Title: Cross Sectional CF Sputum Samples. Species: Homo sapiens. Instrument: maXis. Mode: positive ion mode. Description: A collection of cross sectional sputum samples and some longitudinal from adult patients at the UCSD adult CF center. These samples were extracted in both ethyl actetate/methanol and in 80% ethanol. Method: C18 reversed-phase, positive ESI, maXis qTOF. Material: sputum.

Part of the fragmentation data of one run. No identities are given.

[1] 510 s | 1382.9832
307.1458:6 361.2749:5 364.2936:5 484.2803:5 537.3341:5 658.2358:4 661.0439:4 666.5292:4 697.4839:4 703.5659:10 704.5895:4 724.5117:15 724.5465:10 724.5929:4 725.5530:100 726.5597:36 726.7083:4 727.0474:4 727.5579:5 727.6152:5 728.5909:5 729.2863:5 729.5402:6 756.5939:4 780.5444:4 785.5509:5 858.4517:5 1378.0923:4

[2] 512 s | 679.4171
103.0564:9 119.0877:11 127.1509:9 133.0847:9 148.0941:9 163.1065:10 184.0728:36 185.0794:12 191.1417:9 229.1389:9 267.1221:12 268.1160:9 323.1834:18 325.2081:24 337.1079:9 349.2118:9 375.2190:10 380.2603:10 434.2356:9 435.2470:12 469.3245:8 473.2501:9 490.2350:9 497.4065:9 525.2515:15 655.3474:11 673.5997:9 679.4174:100

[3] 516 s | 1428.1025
184.0734:32 185.0756:8 238.9519:4 610.4258:4 666.4786:4 703.1400:4 703.3087:4 703.4036:4 703.5716:100 703.6642:8 703.7534:4 704.5775:59 705.3029:4 705.5799:8 706.5829:6 725.5625:13 726.5570:5 727.5668:4 730.5706:4 764.5661:4 804.5442:8 804.6434:4 805.5788:4 809.6108:4 818.5920:4 835.5714:4 1029.7802:4 1407.1101:4

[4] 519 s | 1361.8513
361.2682:7 364.2859:10 365.2491:8 569.2441:7 584.5150:7 586.4130:8 635.1591:8 688.0135:8 704.5679:8 714.7517:7 722.5535:8 724.5340:13 724.6283:8 725.5524:100 726.5583:51 727.5484:18 729.5706:15 730.5953:10 742.5830:11 743.5786:9 766.5396:8 768.5711:7 782.5580:8 783.5906:8 806.5663:8 833.6292:10 873.5560:8 1357.0010:8

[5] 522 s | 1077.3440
184.0720:11 255.0491:8 275.1617:8 293.1270:9 437.2364:8 457.3017:10 458.3438:8 465.0799:8 487.1702:8 503.3303:10 687.5405:8 703.5786:10 704.5823:11 704.6963:9 722.9825:11 724.2660:8 725.5578:100 725.6279:8 725.6804:10 726.5621:36 727.5525:33 728.5640:8 741.5302:8 795.6525:8 805.5464:8 806.5656:8 817.6374:8 832.5694:9

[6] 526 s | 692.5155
103.1088:6 125.0970:5 125.1304:6 135.1220:8 149.1286:6 163.0405:6 184.0724:100 185.0790:13 264.2674:7 286.2852:8 310.2860:5 311.1550:6 313.8961:5 317.1907:5 337.1006:5 340.2908:5 344.1816:6 361.1514:6 377.1538:6 508.6015:5 547.3617:5 549.3867:6 549.4821:16 550.5047:6 592.1607:6 689.4601:5 690.4431:5 690.5035:8

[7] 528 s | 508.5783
51.0551:9 109.0997:14 167.1039:9 184.0691:5 223.1208:9 252.7522:9 263.1794:11 270.3058:11 275.1546:12 285.2669:8 321.2289:8 336.3600:9 354.3683:7 359.2083:7 365.1403:7 382.3097:5 457.3987:8 462.7071:10 505.4233:9 506.3354:10 508.5789:100

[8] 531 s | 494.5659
91.0552:8 111.0373:11 133.0895:10 178.0792:9 184.0723:8 190.1318:8 191.1281:8 202.1548:8 204.1382:10 212.1220:10 231.0019:10 243.1308:7 243.2796:8 245.0034:10 250.1393:8 251.0613:6 252.0545:10 264.2644:6 266.1395:9 270.3133:12 283.2697:18 307.1079:7 343.3527:8 364.1689:10 407.2580:7 411.3159:10 415.3533:7 494.5661:100

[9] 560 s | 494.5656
85.1011:6 114.9551:5 133.0828:5 137.0564:5 142.0844:5 147.1112:4 149.0464:4 154.1174:4 155.0245:4 203.8063:6 239.0844:5 239.1490:5 242.2793:5 250.1334:4 260.8697:4 270.3131:4 294.0163:4 315.1978:4 347.0577:5 349.9784:4 352.3924:5 385.3212:4 402.2713:4 422.4088:4 437.3699:5 469.6616:4 492.4193:5 494.5653:100

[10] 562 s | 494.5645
106.9697:5 128.0898:5 155.0120:5 184.8920:6 195.0119:4 202.8962:4 214.0490:6 239.1396:4 241.1543:3 242.2793:4 243.2860:5 264.1258:5 270.3203:6 284.2880:5 290.1703:6 307.1047:4 309.9225:3 314.7849:4 350.2758:4 363.1654:4 422.2370:5 423.3938:3 424.9168:4 465.3803:6 478.3172:3 492.3484:4 492.5672:4 494.5641:100

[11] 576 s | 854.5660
86.0990:14 119.0836:10 135.1153:10 146.9826:46 168.1826:9 184.0387:9 184.0735:100 339.2908:10 341.2820:9 403.3041:14 432.1971:10 555.1756:13 573.4124:10 598.3324:10 631.3434:10 655.3878:10 671.5032:32 671.5926:14 672.4966:10 778.7584:10 793.5142:11 794.4947:11 795.4952:33 796.4948:20 797.4990:23 850.6595:13 851.7021:10 854.5582:56

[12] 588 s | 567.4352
58.0416:6 109.0665:7 161.0945:6 173.1503:7 174.1263:10 175.1098:11 175.1335:8 193.1241:11 202.1221:39 203.1282:10 220.1307:38 220.1703:7 221.1178:8 221.1395:10 222.1179:7 230.1104:15 239.1322:6 241.0521:7 248.1273:100 249.1323:33 250.1401:7 266.1394:60 267.1400:14 282.2776:6 296.9065:7 310.1600:6 310.3122:8 327.3361:10

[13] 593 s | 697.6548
95.0840:2 105.0679:2 109.0976:2 123.1171:2 144.9177:2 164.0140:2 165.0263:2 175.1492:2 184.0753:5 193.1559:2 195.1391:2 234.8577:2 245.2344:2 261.0776:2 264.2705:2 305.1008:2 311.1618:2 311.2556:3 315.8360:2 330.7723:2 337.2758:12 360.3215:100 361.3244:30 362.3225:4 364.2585:4 559.5156:3 560.5110:3 655.4641:2

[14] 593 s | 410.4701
107.0455:11 124.0762:13 143.1237:12 175.1207:6 186.2253:24 211.8640:9 213.0985:8 214.2463:10 217.1278:11 221.0677:16 237.1113:8 248.0681:6 254.1319:11 270.3220:11 280.1396:15 297.1323:12 301.1378:11 343.1127:14 349.1930:8 393.3649:13 410.4678:100

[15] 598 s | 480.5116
134.0912:6 139.0345:7 159.1350:7 167.1118:5 184.0710:8 208.8169:4 211.2138:6 222.1067:4 228.2368:5 234.9798:5 256.2582:12 259.1287:5 269.1959:6 270.1459:5 270.2733:5 270.3087:5 277.1601:7 283.0722:4 283.6946:5 284.3010:4 307.1879:7 329.2885:6 365.2166:4 377.3124:5 413.1926:6 436.2349:4 450.4490:5 480.5142:100

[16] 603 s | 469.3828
98.0967:10 120.0486:11 123.0400:9 124.0874:12 138.0190:10 159.1550:9 170.0904:9 187.0958:12 223.1507:13 250.8911:14 263.1602:15 264.8301:5 271.1400:8 275.2504:14 283.1089:14 293.1676:9 300.8035:9 338.1929:11 364.1914:7 375.4071:7 406.1752:8 466.5467:9 467.1652:9 467.2555:7 467.3844:11 467.5262:13 469.3863:100

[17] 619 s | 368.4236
130.8447:6 144.0911:6 157.0854:4 161.0239:8 167.1221:6 168.0382:9 183.1848:6 184.1654:7 185.8906:8 189.1190:6 210.1261:8 213.1152:8 214.1593:9 224.0842:5 226.0077:5 243.0471:4 249.8596:11 271.2809:6 278.1174:6 283.1994:5 283.2663:6 285.0054:5 324.3235:10 325.3243:5 351.3441:5 357.7259:5 366.3807:4 368.4250:100

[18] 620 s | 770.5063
120.9648:11 145.9979:9 160.1121:8 164.0072:23 167.9783:15 184.0730:100 195.0010:9 261.2580:12 288.1973:9 489.2388:8 542.5175:8 563.5267:14 627.5296:20 628.5336:10 631.5010:21 632.5106:9 633.5134:8 643.5275:13 644.5300:9 650.5022:9 709.5031:10 709.5293:10 710.5235:9 729.4754:21 731.5052:11 768.4898:20 768.5808:14 770.5044:39

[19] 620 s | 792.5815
129.0748:8 150.1160:7 165.0138:7 167.9841:8 174.9785:8 184.0735:100 185.0753:20 193.1148:6 201.1640:6 242.1553:7 267.2751:8 359.3068:7 485.6530:6 603.5317:9 604.5351:12 605.5374:11 606.5557:8 637.2862:6 649.5258:6 651.5298:14 652.5502:7 653.5483:7 667.4882:7 668.5062:9 723.5115:6 748.5186:7 788.5933:10 790.5477:11

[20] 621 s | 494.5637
91.0570:4 105.0069:4 123.0797:5 127.1083:10 128.0694:6 131.0061:4 135.0043:5 142.0438:4 163.0736:5 176.0661:5 181.0573:4 233.1458:4 238.0062:4 242.2851:5 253.0391:19 254.2794:5 282.1164:4 300.2763:5 309.1063:5 311.1165:7 327.1168:4 327.2522:5 365.1619:11 414.2113:5 420.4164:5 452.0535:4 492.5174:6 494.5657:100

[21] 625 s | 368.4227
123.1170:8 145.1091:8 183.7822:9 192.0302:6 196.1121:7 200.2004:7 210.1228:6 226.0461:8 230.1383:7 240.2653:9 245.1430:4 254.1413:8 284.2964:10 295.1446:6 313.2867:6 316.6949:5 324.3210:7 330.1434:7 366.3527:7 368.4216:100

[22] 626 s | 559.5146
81.0694:8 97.1047:6 125.0879:7 137.1350:9 160.1167:6 167.0471:9 170.0719:7 177.0827:6 189.1075:7 197.1211:8 201.0873:7 226.9525:9 237.2366:6 243.0650:7 247.1607:5 314.2725:8 318.3667:8 365.3639:6 422.3621:6 433.4275:7 477.3985:6 488.4814:5 506.5046:7 534.9030:6 556.5228:7 557.5499:13 558.0113:7 559.5123:100

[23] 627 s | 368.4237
102.0878:10 119.0854:11 125.0968:8 140.1215:9 155.0213:9 162.0392:7 165.0900:5 181.8710:11 183.1116:9 213.0750:4 213.1142:10 221.7685:8 232.0600:7 256.3134:12 277.1395:10 281.2150:7 281.2983:9 311.2105:8 324.3332:9 325.3459:10 327.1520:6 362.8641:9 365.0410:7 368.4218:100

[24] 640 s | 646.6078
142.9357:13 251.0008:11 253.2704:12 255.2261:13 261.2110:12 262.2532:100 263.2543:16 263.7735:11 264.2678:91 264.3025:11 265.2684:17 280.2158:15 280.2598:20 281.2753:11 282.2726:24 283.2895:14 359.1513:12 393.1950:11 433.2951:11 454.8931:13 515.3657:12 529.8531:14 611.5800:13 628.6015:20 629.6074:12 643.5273:26 644.4608:12 644.5250:19

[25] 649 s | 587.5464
84.0498:8 86.0996:7 104.0091:8 135.0020:7 135.0806:8 148.0069:9 177.1149:7 201.0737:5 204.9143:6 216.9212:14 226.9441:6 233.2219:6 307.1602:8 310.3177:7 325.1640:5 330.8018:5 349.0524:5 386.3788:6 404.0109:6 525.3750:6 531.4481:5 539.7983:9 571.5619:6 571.8471:8 574.1693:7 585.3937:7 585.5977:8 587.5460:100

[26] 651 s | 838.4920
68.9984:13 86.0943:13 88.0793:13 129.0706:16 157.1033:15 157.1207:15 184.0740:100 186.1216:18 187.1019:11 203.1264:15 225.0471:12 243.2275:15 281.1065:11 375.2891:12 539.1027:14 617.5157:13 748.5098:12 768.5135:17 770.5070:27 770.6820:13 771.5176:18 771.6370:13 772.5224:18 781.5127:13 782.5164:14 782.5807:16 834.6137:16 836.4994:14

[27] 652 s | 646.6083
135.1130:10 166.1342:10 170.1554:10 175.0969:11 190.1510:11 203.1850:12 216.9232:10 233.0277:10 250.2475:10 250.9134:10 262.2521:100 262.2878:11 263.2595:18 264.2668:48 264.3206:16 265.2715:20 268.3031:14 280.2635:24 282.2762:24 283.2795:10 337.2612:12 342.0500:14 353.2470:13 494.5782:12 610.5915:12 612.5831:13 643.6202:11 644.5229:22

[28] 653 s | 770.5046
97.1039:16 120.9654:13 129.1017:11 135.0734:10 157.1200:12 164.0074:41 170.9521:10 184.0723:100 259.0068:11 553.9901:11 562.5149:10 591.4977:10 608.3690:11 611.5403:12 631.4992:12 632.5023:11 643.5298:12 644.5246:18 709.4855:15 710.5272:16 725.4419:10 727.5170:12 729.4766:12 731.5022:13 768.4861:22 768.5418:13 768.5808:22 770.5074:47

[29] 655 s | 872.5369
146.9801:30 203.1481:18 224.7423:17 226.9471:20 262.1841:18 360.8646:16 426.9759:16 473.8923:16 538.3812:20 539.2764:16 572.4081:24 576.7682:16 578.8373:18 621.4824:24 645.5024:17 649.5188:18 685.8471:19 735.4900:16 745.4711:50 746.4597:18 746.5237:17 751.5563:16 795.5399:17 804.5441:100 805.5444:37 805.7265:15 806.5518:20 870.5399:15

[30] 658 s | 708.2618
106.9613:8 134.0267:11 184.0740:77 185.0762:18 215.0533:9 244.9598:11 247.2113:11 269.7148:10 283.2529:10 283.9994:9 359.0015:11 365.1596:11 433.1306:12 439.2753:9 531.4067:8 591.7887:9 607.3991:9 644.5406:14 644.5986:10 664.9245:8 667.2378:100 668.2416:36 669.2344:45 669.3312:11 670.2328:9 671.2099:25 671.2466:8 706.5211:12

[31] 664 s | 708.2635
99.0462:11 125.0049:11 155.1532:9 184.0733:100 185.0759:16 213.1339:8 233.1706:20 265.1704:8 293.2430:10 301.2145:9 356.8282:10 359.9782:9 369.3469:8 371.1676:8 445.0444:10 479.2307:10 494.3841:8 495.2685:12 505.3128:11 507.3436:8 591.3882:8 643.5288:13 651.2028:8 667.2484:26 668.2479:14 669.2373:14 670.2466:10 671.1991:8

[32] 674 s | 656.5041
95.0860:14 97.0343:13 109.0997:14 133.0732:12 135.0088:13 161.0641:14 179.0632:16 197.0776:26 207.0649:29 216.9229:13 225.0760:100 226.9558:13 243.0870:12 243.1149:18 264.1228:25 267.0928:12 283.1756:12 299.3158:14 307.1493:12 317.2042:18 339.0487:13 427.0042:12 452.4379:13 535.4557:12 549.3326:12 578.5975:12 601.4376:15 656.4974:20

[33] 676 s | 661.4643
99.0798:7 124.0869:18 141.0956:8 161.0569:15 179.0696:9 189.0555:10 195.9680:9 197.0791:14 207.0673:10 225.0775:22 227.0761:8 243.0788:8 256.9490:9 341.3034:8 343.7178:9 377.1932:8 385.9573:8 423.3856:8 437.2284:7 453.0184:9 461.1231:8 489.3187:11 532.5032:8 549.3317:30 601.4360:19 658.5197:17 659.5311:11 661.4635:100

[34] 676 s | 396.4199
90.9748:17 96.0151:13 112.0262:14 134.0188:16 135.0032:17 158.9622:10 184.8920:11 191.1201:11 192.0721:11 200.0801:10 206.8941:11 214.2273:13 221.1097:10 228.2038:10 232.1093:10 242.2484:11 250.9199:11 257.2700:13 282.8185:10 295.1865:14 310.2095:17 312.2963:9 337.0976:23 379.3141:12 380.1409:14 389.6529:12 394.3957:17 396.4197:100

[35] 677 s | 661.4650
111.1172:14 133.0875:9 179.0732:9 189.0508:9 190.8100:12 196.8654:11 197.0831:9 207.0625:17 216.9267:10 225.0743:39 227.0807:11 232.0855:9 243.0847:9 253.0187:8 330.0511:13 363.2865:18 370.1999:9 378.3336:10 380.3741:9 417.2933:10 449.1392:10 465.8615:9 549.3477:10 602.4774:11 602.5164:9 658.5090:17 659.5080:9 661.4629:100

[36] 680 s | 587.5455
134.9995:13 139.0881:14 162.9997:16 168.9048:13 175.0965:16 198.8610:12 204.9651:11 208.1048:9 208.9573:12 215.9926:11 216.9223:10 230.0115:8 251.1674:14 265.2760:12 267.0179:11 271.0185:11 295.0934:10 296.9164:11 340.9214:13 373.1452:10 385.8156:10 444.2466:11 531.3553:11 545.3630:14 556.6038:15 579.3576:15 581.4984:9 587.5472:100

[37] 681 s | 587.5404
132.9808:10 133.0862:10 133.1023:13 142.0903:12 147.0136:10 148.9239:12 153.8399:10 177.1084:11 179.9958:9 216.9187:10 253.1048:10 259.9629:12 294.0923:12 299.2969:11 307.0710:9 316.9092:13 328.8788:14 367.2495:10 368.9505:11 407.1388:10 421.0540:10 446.9510:9 449.2360:10 450.8511:10 478.1960:12 547.2282:10 584.3321:9 587.5449:100

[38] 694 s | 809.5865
45.9351:6 86.0963:5 87.0414:7 124.9988:9 138.8242:5 146.9844:11 184.0740:100 185.0813:7 197.0749:5 208.0019:8 233.0801:7 235.1698:6 315.9579:5 431.9211:5 457.2267:8 490.2569:7 588.5024:6 611.5339:6 622.4893:20 623.5089:6 659.4639:6 744.5046:8 746.4746:11 747.4912:9 755.4965:6 805.5536:6 806.5587:8 809.5850:12

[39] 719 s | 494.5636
76.0992:8 88.0755:8 116.1090:10 130.0912:9 135.0001:7 162.0577:9 176.0640:8 210.0632:9 210.1382:9 211.0498:9 242.2395:7 242.2797:8 243.2802:8 253.9333:8 255.2465:10 263.9647:6 270.3133:13 288.0818:8 315.2123:8 350.2019:8 363.1690:13 366.1794:9 366.3849:7 372.9243:7 385.1656:6 464.4980:9 492.2610:7 494.5598:100

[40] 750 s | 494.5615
95.0164:13 102.0700:11 104.0112:10 134.0199:11 161.0139:9 162.0548:14 176.0636:9 178.0687:9 184.0927:10 184.9081:9 232.8912:11 234.0211:11 242.2496:16 242.2861:10 243.9374:10 257.2443:10 270.2803:11 284.2911:11 286.9890:11 307.1986:10 319.7241:11 357.1643:11 361.1859:9 384.9775:10 393.8350:9 402.7255:11 491.8146:9 494.5596:100

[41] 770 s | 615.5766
104.0071:10 119.0791:11 132.0274:13 134.0175:13 135.0020:10 158.9695:14 162.9898:14 163.9913:13 172.9882:11 196.8564:16 216.9211:29 226.9526:11 229.0090:11 243.9372:13 250.8880:11 254.0497:10 284.9113:12 295.1451:12 310.9237:11 311.8849:11 325.2427:11 342.7780:11 362.3803:12 507.6785:13 545.9211:15 579.9280:11 613.4252:11 615.5756:100

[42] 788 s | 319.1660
100.9485:8 107.0642:13 111.0939:11 124.0854:9 173.0982:10 174.0647:12 179.1260:13 182.0726:10 184.8892:13 211.0926:8 212.1076:10 213.1159:21 214.0838:10 216.1247:10 222.1059:13 235.1202:7 236.1093:11 237.1131:16 238.1097:10 238.1599:8 251.1307:10 261.1167:10 276.1254:9 277.1570:11 278.1351:11 302.1673:11 303.1494:13 319.1676:100
